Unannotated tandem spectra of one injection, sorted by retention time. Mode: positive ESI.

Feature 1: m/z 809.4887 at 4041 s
|Product m/z|intensity|
|:---|:---|
|184.0330|20|
|340.0432|135|
|417.5110|435|
|435.4845|1000|
|749.7917|25|
|750.7614|51|
|791.1051|49|
|792.3936|285|

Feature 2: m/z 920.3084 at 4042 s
|Product m/z|intensity|
|:---|:---|
|124.9995|30|
|149.0443|275|
|167.0548|71|
|184.0726|1000|
|207.0314|30|
|209.0106|20|
|221.0834|461|
|225.0419|421|
|239.0939|300|
|281.0501|141|
|285.0083|26|
|295.1020|113|
|299.0607|234|
|313.1123|26|
|355.0684|65|
|369.1203|31|
|550.5899|23|

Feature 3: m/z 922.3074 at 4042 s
|Product m/z|intensity|
|:---|:---|
|149.0444|335|
|167.0550|78|
|184.0727|1000|
|185.0762|105|
|221.0835|474|
|222.0841|108|
|223.0800|85|
|225.0421|416|
|226.0421|98|
|227.0382|81|
|239.0941|304|
|240.0953|72|
|281.0501|115|
|295.1021|122|
|299.0608|209|
|300.0613|65|
|301.0584|75|
|524.5744|102|

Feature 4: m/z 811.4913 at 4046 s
|Product m/z|intensity|
|:---|:---|
|184.0851|111|
|339.9927|148|
|341.0372|95|
|342.0406|128|
|417.4788|463|
|419.5146|449|
|435.4733|1000|
|436.4883|511|
|437.5066|947|
|628.6859|33|
|751.0713|32|
|751.7029|180|
|752.6639|183|
|791.8597|23|
|793.1047|159|
|793.9144|294|
|794.5588|545|
|795.6741|23|

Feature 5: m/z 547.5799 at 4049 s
|Product m/z|intensity|
|:---|:---|
|123.0606|74|
|151.1147|143|
|165.1154|64|
|179.1095|74|
|193.1902|99|
|295.2408|76|
|306.3113|71|
|309.3192|86|
|323.3998|74|
|351.3917|102|
|379.3565|135|
|393.4680|100|
|403.4238|56|
|421.4851|113|
|435.5352|131|
|491.6581|74|
|529.6644|1000|
|530.6259|341|

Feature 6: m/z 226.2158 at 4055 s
|Product m/z|intensity|
|:---|:---|
|86.0747|322|
|100.1177|316|
|122.1226|26|
|123.0839|46|
|136.1296|54|
|141.1028|319|
|150.0980|312|
|154.1721|57|
|155.0821|49|
|166.1539|430|
|167.1346|1000|
|168.0718|43|
|180.1443|95|
|184.1496|50|
|190.1679|30|
|207.2306|39|
|208.1326|473|
|209.1756|214|

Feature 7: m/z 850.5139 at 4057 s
|Product m/z|intensity|
|:---|:---|
|184.0972|434|
|526.5349|180|
|551.5381|74|
|576.0814|108|
|661.8312|72|
|667.9454|83|
|709.8833|149|
|717.3689|73|
|753.0123|79|
|790.7787|266|
|791.7729|467|
|792.8477|108|
|794.8500|305|
|806.9923|93|
|832.1571|343|
|832.9594|1000|
|834.0184|225|
|841.5192|89|

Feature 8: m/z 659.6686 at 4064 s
|Product m/z|intensity|
|:---|:---|
|295.2502|77|
|309.3173|80|
|323.3787|83|
|337.2685|78|
|351.3535|90|
|365.4033|96|
|393.4282|92|
|407.4838|100|
|421.4844|87|
|435.4637|94|
|449.5031|96|
|477.5493|85|
|491.5697|82|
|519.6041|78|
|601.5632|94|
|603.7223|79|
|623.7311|90|
|641.7802|1000|

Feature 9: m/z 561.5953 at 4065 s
|Product m/z|intensity|
|:---|:---|
|151.1166|84|
|165.0862|99|
|309.2876|87|
|323.3514|101|
|337.3640|104|
|351.4192|117|
|379.4523|144|
|393.4317|148|
|421.5047|146|
|449.5201|115|
|463.5458|153|
|477.5734|143|
|489.4270|88|
|491.5883|146|
|505.5553|158|
|529.4734|106|
|543.6303|1000|
|544.5285|71|

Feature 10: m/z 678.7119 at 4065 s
|Product m/z|intensity|
|:---|:---|
|217.1216|6|
|338.3770|8|
|352.3923|170|
|353.3955|44|
|356.3876|26|
|357.3909|6|
|366.3719|178|
|367.3754|45|
|370.3669|9|
|660.7003|102|
|661.7033|61|
|678.7096|1000|

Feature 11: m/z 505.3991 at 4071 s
|Product m/z|intensity|
|:---|:---|
|137.1344|31|
|151.1892|34|
|281.2971|82|
|283.1346|75|
|309.3328|38|
|319.3214|81|
|333.3606|43|
|365.4420|61|
|403.4060|33|
|417.3218|47|
|431.4186|42|
|445.3114|93|
|447.5497|52|
|469.5293|65|
|473.5479|41|
|487.4792|1000|
|488.3122|109|
|496.8450|50|

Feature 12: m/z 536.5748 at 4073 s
|Product m/z|intensity|
|:---|:---|
|281.0671|181|
|503.2650|288|
|519.1494|1000|
|519.7676|58|

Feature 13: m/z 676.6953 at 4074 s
|Product m/z|intensity|
|:---|:---|
|365.3754|47|
|393.4532|61|
|394.4238|55|
|603.7657|90|
|604.7612|125|
|616.7051|41|
|618.6810|82|
|620.6692|53|
|634.7545|37|
|640.8032|94|
|641.7498|125|
|643.7562|58|
|644.7756|225|
|648.8102|81|
|657.9208|76|
|658.7748|1000|
|659.7095|864|
|660.4365|39|

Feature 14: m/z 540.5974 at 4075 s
|Product m/z|intensity|
|:---|:---|
|254.2835|31|
|255.2870|32|
|269.3026|24|
|282.3151|286|
|283.3182|359|
|284.3214|57|
|286.3097|32|
|287.3132|42|
|296.3306|256|
|297.3340|369|
|298.3373|63|
|300.3252|30|
|301.3286|43|
|325.3652|38|
|353.3963|28|
|521.5840|282|
|522.5873|114|
|540.5972|1000|

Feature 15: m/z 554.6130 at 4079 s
|Product m/z|intensity|
|:---|:---|
|535.9190|1000|
|536.8235|40|

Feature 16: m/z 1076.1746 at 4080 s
|Product m/z|intensity|
|:---|:---|
|268.2990|24|
|296.3302|67|
|524.5743|988|
|525.5779|374|
|538.5900|87|
|539.5933|32|
|552.6058|1000|
|553.6090|398|

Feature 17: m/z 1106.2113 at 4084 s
|Product m/z|intensity|
|:---|:---|
|296.3299|36|
|297.3339|29|
|552.6054|479|
|553.6086|1000|
|554.6119|506|

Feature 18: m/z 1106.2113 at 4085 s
|Product m/z|intensity|
|:---|:---|
|552.8628|566|
|553.7521|1000|
|554.6609|487|

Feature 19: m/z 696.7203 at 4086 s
|Product m/z|intensity|
|:---|:---|
|311.3011|110|
|356.4157|73|
|440.4926|237|
|551.7163|112|
|564.7789|169|
|565.7711|258|
|583.5984|85|
|589.6456|87|
|613.8195|81|
|625.8504|64|
|631.8304|98|
|638.7994|87|
|639.7422|90|
|643.8933|83|
|661.7460|120|
|677.8406|357|
|678.8271|1000|
|679.7115|250|

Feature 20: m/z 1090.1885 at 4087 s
|Product m/z|intensity|
|:---|:---|
|282.3146|29|
|296.3300|79|
|297.3336|23|
|538.5899|1000|
|539.5931|682|
|552.6055|994|
|553.6088|736|

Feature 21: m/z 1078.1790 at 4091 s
|Product m/z|intensity|
|:---|:---|
|268.2992|108|
|269.3023|72|
|296.3304|274|
|297.3338|219|
|298.3373|44|
|300.3254|30|
|301.3286|24|
|506.5646|24|
|507.5671|48|
|524.5746|491|
|525.5782|951|
|526.5815|473|
|534.5949|29|
|535.5983|53|
|536.6027|29|
|552.6061|459|
|553.6093|1000|
|554.6127|545|

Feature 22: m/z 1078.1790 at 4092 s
|Product m/z|intensity|
|:---|:---|
|524.7173|522|
|525.7037|869|
|526.6754|381|
|552.7496|523|
|553.7084|1000|
|554.6800|487|

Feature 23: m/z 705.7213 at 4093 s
|Product m/z|intensity|
|:---|:---|
|184.0962|134|
|382.4648|33|
|398.4423|35|
|421.5020|40|
|574.7128|242|
|579.4556|140|
|580.5864|37|
|631.6813|37|
|644.7606|33|
|645.8410|94|
|646.9203|49|
|647.8434|49|
|659.9026|40|
|669.8368|114|
|673.7607|59|
|686.8903|229|
|687.8234|1000|
|688.7928|160|

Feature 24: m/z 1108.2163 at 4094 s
|Product m/z|intensity|
|:---|:---|
|296.3298|31|
|297.3333|36|
|552.6052|156|
|553.6087|702|
|554.6119|1000|
|555.6152|675|
|556.6176|167|

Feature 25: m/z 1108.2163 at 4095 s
|Product m/z|intensity|
|:---|:---|
|552.7588|166|
|553.7656|704|
|554.7152|1000|
|555.6711|687|
|556.6577|163|

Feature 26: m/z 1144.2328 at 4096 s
|Product m/z|intensity|
|:---|:---|
|531.5535|60|
|533.4644|52|
|535.5289|78|
|552.7981|202|
|580.9429|118|
|592.7111|1000|
|732.2717|72|
|759.8752|75|
|809.7278|66|
|810.7076|92|
|891.7480|129|
|892.5927|62|
|949.2130|56|
|1084.1741|138|
|1112.1404|170|
|1126.1459|636|
|1126.8726|54|
|1127.6342|51|

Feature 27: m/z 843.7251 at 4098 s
|Product m/z|intensity|
|:---|:---|
|184.0366|785|
|546.5778|52|
|547.5703|54|
|548.5541|85|
|571.5385|77|
|572.5594|173|
|576.6411|47|
|598.5980|45|
|783.9561|84|
|784.9077|38|
|785.9226|60|
|787.8390|39|
|807.9205|102|
|808.9218|71|
|811.9017|43|
|825.0724|137|
|825.9468|1000|
|826.8302|619|

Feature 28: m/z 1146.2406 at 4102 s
|Product m/z|intensity|
|:---|:---|
|538.7502|22|
|552.7372|439|
|553.6458|24|
|592.8596|21|
|593.9432|44|
|594.7867|1000|
|608.9026|57|
|759.8485|49|
|1128.1788|68|
|1146.2375|224|

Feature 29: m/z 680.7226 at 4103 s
|Product m/z|intensity|
|:---|:---|
|550.7161|1000|
|564.8037|55|
|594.9471|51|
|596.7562|55|
|606.7517|69|
|623.7485|66|
|625.7482|155|
|628.9518|59|
|645.9915|83|
|646.8166|221|
|662.9030|302|
|663.8434|772|
|664.8160|701|

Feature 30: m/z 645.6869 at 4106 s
|Product m/z|intensity|
|:---|:---|
|165.1085|39|
|351.3826|39|
|435.5071|41|
|491.5338|41|
|519.6636|64|
|529.6921|34|
|547.6537|37|
|561.7006|59|
|585.5649|50|
|587.6634|145|
|589.7885|44|
|603.7916|75|
|609.7656|87|
|613.8200|62|
|617.8561|39|
|626.8902|72|
|627.7394|1000|
|628.6613|143|

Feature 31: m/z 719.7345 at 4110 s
|Product m/z|intensity|
|:---|:---|
|183.9880|71|
|577.5244|37|
|578.6312|431|
|658.9253|48|
|659.7832|101|
|660.7650|62|
|661.8203|95|
|662.8922|56|
|663.7412|73|
|673.8182|53|
|674.8602|50|
|683.6501|141|
|684.8380|64|
|687.8599|68|
|691.9348|57|
|700.9247|247|
|701.8435|1000|
|702.7762|243|

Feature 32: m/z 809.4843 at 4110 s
|Product m/z|intensity|
|:---|:---|
|95.0853|28|
|97.1010|28|
|109.1010|31|
|123.1163|28|
|124.9994|23|
|146.9812|96|
|184.0726|1000|
|185.0762|108|
|604.5352|21|
|626.5819|174|
|750.5780|55|

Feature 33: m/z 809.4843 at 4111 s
|Product m/z|intensity|
|:---|:---|
|183.9971|173|
|339.9993|153|
|417.4530|530|
|435.4624|1000|
|527.5711|81|
|555.5946|62|
|569.5698|46|
|625.6423|62|
|626.6880|79|
|749.5831|158|
|750.6643|775|
|751.7941|135|
|752.7604|70|
|753.7991|120|
|781.9659|49|
|790.9119|279|
|791.8644|438|
|792.6022|362|

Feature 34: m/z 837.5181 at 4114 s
|Product m/z|intensity|
|:---|:---|
|340.0339|115|
|445.5331|543|
|463.5094|1000|
|464.1105|22|
|652.7841|22|
|777.7340|27|
|778.7546|227|
|819.9319|73|
|820.7081|155|

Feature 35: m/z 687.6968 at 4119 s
|Product m/z|intensity|
|:---|:---|
|421.4151|77|
|435.5060|79|
|463.4972|104|
|477.5555|86|
|519.5729|110|
|533.6084|89|
|547.6642|85|
|554.7604|156|
|555.7162|302|
|556.7314|119|
|561.6277|92|
|589.6605|75|
|603.7509|94|
|617.6667|69|
|629.7144|66|
|651.7997|94|
|668.9813|89|
|669.8250|1000|

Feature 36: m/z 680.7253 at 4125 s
|Product m/z|intensity|
|:---|:---|
|201.1447|52|
|595.8650|22|
|596.8480|22|
|605.0253|45|
|605.8013|74|
|620.8503|29|
|622.6602|58|
|624.6358|27|
|627.7761|88|
|644.8275|759|
|645.8135|341|
|646.7928|107|
|661.7809|131|
|662.8527|734|
|663.8259|1000|

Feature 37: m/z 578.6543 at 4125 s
|Product m/z|intensity|
|:---|:---|
|95.0854|288|
|294.3145|784|
|324.3617|775|
|560.6119|1000|
|561.6163|257|

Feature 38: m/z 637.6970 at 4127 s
|Product m/z|intensity|
|:---|:---|
|259.2678|186|
|366.4393|54|
|367.4034|47|
|544.7800|75|
|562.7820|37|
|572.6751|50|
|573.8278|50|
|577.6215|58|
|579.5901|62|
|581.3792|210|
|584.7296|40|
|590.8788|76|
|591.7427|1000|
|592.6978|38|
|602.7697|81|
|618.8106|99|
|619.7537|631|
|620.8072|688|

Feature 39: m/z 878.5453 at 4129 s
|Product m/z|intensity|
|:---|:---|
|183.9889|272|
|595.4088|196|
|596.5629|114|
|597.6452|272|
|598.6294|139|
|599.6957|73|
|600.7164|81|
|604.5625|81|
|623.7023|76|
|737.7732|132|
|818.4969|111|
|819.6605|166|
|820.7765|120|
|822.8470|85|
|846.9314|73|
|859.9419|532|
|860.8920|1000|
|861.9547|154|

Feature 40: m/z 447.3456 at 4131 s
|Product m/z|intensity|
|:---|:---|
|85.0985|114|
|99.0713|110|
|141.0672|569|
|149.0459|43|
|289.1096|1000|
|307.1789|292|
|429.4709|33|
|431.1403|134|

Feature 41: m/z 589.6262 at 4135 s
|Product m/z|intensity|
|:---|:---|
|151.1450|109|
|193.1501|94|
|309.3596|71|
|337.3587|79|
|351.4138|90|
|365.4266|87|
|379.4401|118|
|393.4722|110|
|407.4769|104|
|421.4655|121|
|435.5020|132|
|449.5486|106|
|463.5422|141|
|505.6143|129|
|519.7147|113|
|533.7450|81|
|571.6875|1000|
|572.7834|80|

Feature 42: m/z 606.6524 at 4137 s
|Product m/z|intensity|
|:---|:---|
|341.0799|255|
|368.4256|127|
|587.8470|170|
|588.7887|1000|
|589.8313|391|

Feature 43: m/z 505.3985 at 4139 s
|Product m/z|intensity|
|:---|:---|
|109.1346|40|
|125.1465|36|
|139.1493|35|
|207.2317|27|
|221.1623|36|
|235.2385|28|
|253.2129|36|
|283.1771|57|
|351.4267|47|
|416.8830|27|
|431.4377|38|
|445.4111|33|
|447.4784|38|
|449.3066|116|
|469.5285|90|
|486.7170|50|
|487.5773|1000|
|488.4382|130|

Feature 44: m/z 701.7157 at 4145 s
|Product m/z|intensity|
|:---|:---|
|309.3094|72|
|323.3366|79|
|351.4008|73|
|365.4302|86|
|379.4289|75|
|393.4175|89|
|407.4640|87|
|449.5137|69|
|491.6611|73|
|505.7009|70|
|519.5440|69|
|617.7036|70|
|643.7604|89|
|645.7687|79|
|655.8711|71|
|665.8171|119|
|682.9602|103|
|683.8448|1000|

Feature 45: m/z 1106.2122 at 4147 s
|Product m/z|intensity|
|:---|:---|
|296.3293|43|
|297.3336|27|
|552.6052|500|
|553.6086|1000|
|554.6120|506|

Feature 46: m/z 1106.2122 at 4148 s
|Product m/z|intensity|
|:---|:---|
|552.7260|506|
|553.6904|1000|
|554.6366|495|
|555.2922|31|

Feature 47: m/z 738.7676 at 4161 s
|Product m/z|intensity|
|:---|:---|
|378.3831|148|
|606.7661|77|
|607.7891|272|
|631.8033|73|
|655.8910|92|
|666.8627|106|
|673.9934|134|
|678.6729|81|
|680.8531|117|
|681.9652|67|
|682.8602|154|
|685.9623|100|
|695.4064|64|
|703.8412|178|
|706.9561|62|
|720.2235|112|
|720.8494|1000|
|721.8535|278|

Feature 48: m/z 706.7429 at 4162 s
|Product m/z|intensity|
|:---|:---|
|184.0642|37|
|622.8824|27|
|632.8669|55|
|648.7988|20|
|653.8206|128|
|671.8088|1000|
|672.8191|21|
|674.8859|25|
|687.9165|51|
|688.8630|253|
|689.8395|329|

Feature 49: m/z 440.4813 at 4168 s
|Product m/z|intensity|
|:---|:---|
|118.1568|469|
|281.3381|40|
|283.2560|104|
|287.2628|62|
|302.2656|87|
|329.9947|84|
|357.2991|1000|
|358.3443|36|
|380.3413|106|
|381.4425|37|
|383.3195|112|
|386.1220|48|
|398.4564|40|
|404.4098|37|
|405.4848|72|
|409.3628|50|
|422.4304|997|
|423.4796|378|

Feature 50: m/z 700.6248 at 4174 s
|Product m/z|intensity|
|:---|:---|
|518.6792|93|
|554.7622|114|
|555.8091|60|
|567.7051|90|
|568.8023|286|
|569.7505|189|
|572.7946|79|
|640.6850|82|
|641.7258|69|
|642.6984|144|
|665.0917|65|
|665.7739|63|
|668.7355|60|
|670.8826|64|
|672.8809|56|
|681.8338|357|
|682.8597|1000|
|683.8156|638|

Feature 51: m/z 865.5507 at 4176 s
|Product m/z|intensity|
|:---|:---|
|340.0014|103|
|472.9119|25|
|473.5655|536|
|491.5451|1000|
|552.7670|25|
|805.8844|21|
|806.8804|92|
|846.9646|80|
|847.9244|103|
|848.6368|120|

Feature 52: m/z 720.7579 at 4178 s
|Product m/z|intensity|
|:---|:---|
|95.0852|29|
|97.1010|29|
|109.1009|33|
|111.1164|28|
|123.1161|41|
|184.0725|1000|
|268.3000|29|
|335.3386|28|
|702.7528|47|

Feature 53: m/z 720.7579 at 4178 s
|Product m/z|intensity|
|:---|:---|
|184.0795|44|
|297.2643|43|
|311.2986|42|
|325.3322|45|
|339.4031|42|
|367.3672|50|
|381.3959|42|
|395.4203|42|
|409.4581|46|
|535.6476|47|
|577.5403|46|
|647.7765|50|
|662.7224|55|
|685.8104|296|
|688.9105|50|
|701.8412|105|
|702.9834|528|
|703.8378|1000|

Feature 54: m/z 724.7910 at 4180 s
|Product m/z|intensity|
|:---|:---|
|364.2520|67|
|688.8263|109|
|689.7925|182|
|706.8407|1000|
|707.7593|77|
|724.7838|337|

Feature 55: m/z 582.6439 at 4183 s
|Product m/z|intensity|
|:---|:---|
|352.6781|45|
|353.6965|68|
|564.0261|1000|

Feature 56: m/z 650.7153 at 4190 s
|Product m/z|intensity|
|:---|:---|
|153.1390|28|
|267.3264|45|
|295.3207|466|
|300.3253|67|
|310.3851|87|
|323.3491|452|
|324.3079|27|
|326.3593|30|
|328.3784|113|
|351.3873|49|
|356.4160|133|
|590.6479|21|
|608.5901|28|
|632.6752|361|
|633.7417|1000|

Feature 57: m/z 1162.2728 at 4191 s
|Product m/z|intensity|
|:---|:---|
|580.6367|494|
|581.6397|1000|
|582.6429|491|

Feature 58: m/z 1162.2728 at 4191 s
|Product m/z|intensity|
|:---|:---|
|580.8566|560|
|581.7633|1000|
|582.6810|500|

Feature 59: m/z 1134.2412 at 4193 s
|Product m/z|intensity|
|:---|:---|
|268.2990|56|
|296.3301|284|
|297.3335|180|
|298.3367|33|
|300.3251|40|
|324.3609|74|
|325.3647|55|
|352.3921|40|
|353.3959|31|
|535.5969|51|
|552.6054|486|
|553.6087|1000|
|554.6121|472|
|562.6273|30|
|563.6284|50|
|580.6366|496|
|581.6398|983|
|582.6428|524|

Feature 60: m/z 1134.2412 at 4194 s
|Product m/z|intensity|
|:---|:---|
|552.7858|495|
|553.7463|937|
|554.7287|441|
|580.8137|498|
|581.7903|1000|
|582.7334|548|
|583.4542|22|

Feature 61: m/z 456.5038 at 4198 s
|Product m/z|intensity|
|:---|:---|
|109.0380|20|
|152.1060|21|
|214.1793|22|
|261.2709|27|
|283.3171|28|
|300.3253|285|
|301.3284|1000|
|302.3317|949|
|311.3493|32|
|312.3510|48|
|329.3604|65|
|330.3633|72|
|340.3831|37|

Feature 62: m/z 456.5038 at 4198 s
|Product m/z|intensity|
|:---|:---|
|302.3754|1000|
|303.2096|40|
|438.4098|23|
|456.5024|58|

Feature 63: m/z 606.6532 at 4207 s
|Product m/z|intensity|
|:---|:---|
|533.7361|191|
|534.7265|132|
|587.8018|77|
|588.8079|1000|
|589.7891|85|

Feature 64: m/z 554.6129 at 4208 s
|Product m/z|intensity|
|:---|:---|
|535.8824|1000|
|536.8836|63|

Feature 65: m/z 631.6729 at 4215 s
|Product m/z|intensity|
|:---|:---|
|151.1867|64|
|193.1855|72|
|309.3781|56|
|323.3815|45|
|337.4083|68|
|365.4458|90|
|393.4837|69|
|407.4989|89|
|463.5518|119|
|487.6635|38|
|491.7250|89|
|519.6600|86|
|533.7571|59|
|547.7911|109|
|561.6902|96|
|575.7429|62|
|613.7574|1000|
|614.7333|63|

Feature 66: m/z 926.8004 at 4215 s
|Product m/z|intensity|
|:---|:---|
|467.5210|43|
|576.6812|43|
|577.6623|90|
|578.6731|167|
|579.6681|229|
|603.6708|58|
|604.6616|45|
|625.6931|54|
|626.6819|145|
|627.6906|146|
|652.6995|101|
|653.7052|102|
|655.7179|52|
|739.8459|44|
|891.9844|57|
|908.2684|53|
|909.0375|274|
|909.9495|1000|

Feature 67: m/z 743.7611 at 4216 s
|Product m/z|intensity|
|:---|:---|
|281.2118|53|
|309.2650|49|
|323.3297|49|
|337.2938|51|
|351.3558|57|
|379.4094|56|
|407.4333|63|
|435.4909|58|
|449.4561|54|
|477.5587|50|
|519.6103|49|
|533.5431|55|
|683.7356|54|
|685.9081|72|
|697.8344|56|
|707.8079|74|
|725.8030|1000|
|726.7382|50|

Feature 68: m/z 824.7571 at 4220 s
|Product m/z|intensity|
|:---|:---|
|495.5388|36|
|496.5504|46|
|522.6417|32|
|523.6199|179|
|524.5972|456|
|525.5826|441|
|549.6846|222|
|550.6360|752|
|551.6067|1000|
|552.6000|417|
|553.5988|453|
|565.6172|27|
|577.6400|104|
|578.6619|391|
|579.6270|556|
|806.9495|74|
|807.8892|223|

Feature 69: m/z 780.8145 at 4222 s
|Product m/z|intensity|
|:---|:---|
|389.4031|115|
|392.4149|359|
|509.6212|130|
|639.6787|204|
|692.9496|87|
|697.9532|97|
|715.8687|248|
|721.7018|218|
|722.7742|215|
|723.8344|90|
|724.8890|103|
|727.9912|124|
|736.8119|107|
|745.1172|143|
|745.8408|506|
|762.0095|164|
|762.8737|1000|
|763.8777|402|

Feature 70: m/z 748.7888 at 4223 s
|Product m/z|intensity|
|:---|:---|
|95.0853|25|
|109.1011|24|
|124.9994|21|
|130.0860|32|
|184.0726|1000|
|185.0768|32|
|674.7540|25|
|730.7771|23|

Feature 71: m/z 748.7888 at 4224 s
|Product m/z|intensity|
|:---|:---|
|184.0385|106|
|364.3314|80|
|385.3233|27|
|464.5457|23|
|607.7277|41|
|674.9209|67|
|688.7776|26|
|695.8809|114|
|713.1707|76|
|713.8922|1000|
|714.9821|22|
|730.1157|40|
|730.9230|320|
|731.8610|360|

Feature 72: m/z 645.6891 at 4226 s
|Product m/z|intensity|
|:---|:---|
|309.2971|83|
|337.3578|83|
|351.3766|100|
|365.3884|114|
|379.4223|118|
|393.4473|135|
|407.4410|109|
|421.4489|154|
|435.4944|155|
|449.4814|126|
|463.5537|169|
|519.6807|155|
|533.6140|122|
|547.6701|154|
|561.6835|143|
|575.6802|129|
|589.6993|167|
|627.7625|1000|

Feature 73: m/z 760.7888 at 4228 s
|Product m/z|intensity|
|:---|:---|
|184.0214|1000|
|281.0931|41|
|282.0283|38|
|283.0964|32|
|431.1799|25|
|503.2416|25|
|504.2415|44|
|505.2177|58|
|590.7150|28|
|700.8220|29|
|702.7965|37|
|704.8767|57|
|724.7644|40|
|725.8450|50|
|728.8353|40|
|742.1172|52|
|742.9105|373|
|743.8358|238|

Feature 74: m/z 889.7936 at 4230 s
|Product m/z|intensity|
|:---|:---|
|551.6158|103|
|565.6758|81|
|566.6510|146|
|577.6705|94|
|579.7316|76|
|590.7063|90|
|602.6446|73|
|604.7312|113|
|615.8048|94|
|616.6611|108|
|633.8125|96|
|829.9843|218|
|830.9008|95|
|831.9598|93|
|854.9761|168|
|871.0774|216|
|872.0181|859|
|872.9705|1000|

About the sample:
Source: Homo sapiens
Mass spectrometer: LTQ Orbitrap Velos
Study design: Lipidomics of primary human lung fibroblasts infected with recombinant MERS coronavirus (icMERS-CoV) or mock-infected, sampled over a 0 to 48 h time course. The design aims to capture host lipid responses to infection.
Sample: method: lipidomics LC-MS/MS, HSST3 column, positive mode; material: primary lung fibroblasts; treatment: mock infection (control); time: 0 h
Title: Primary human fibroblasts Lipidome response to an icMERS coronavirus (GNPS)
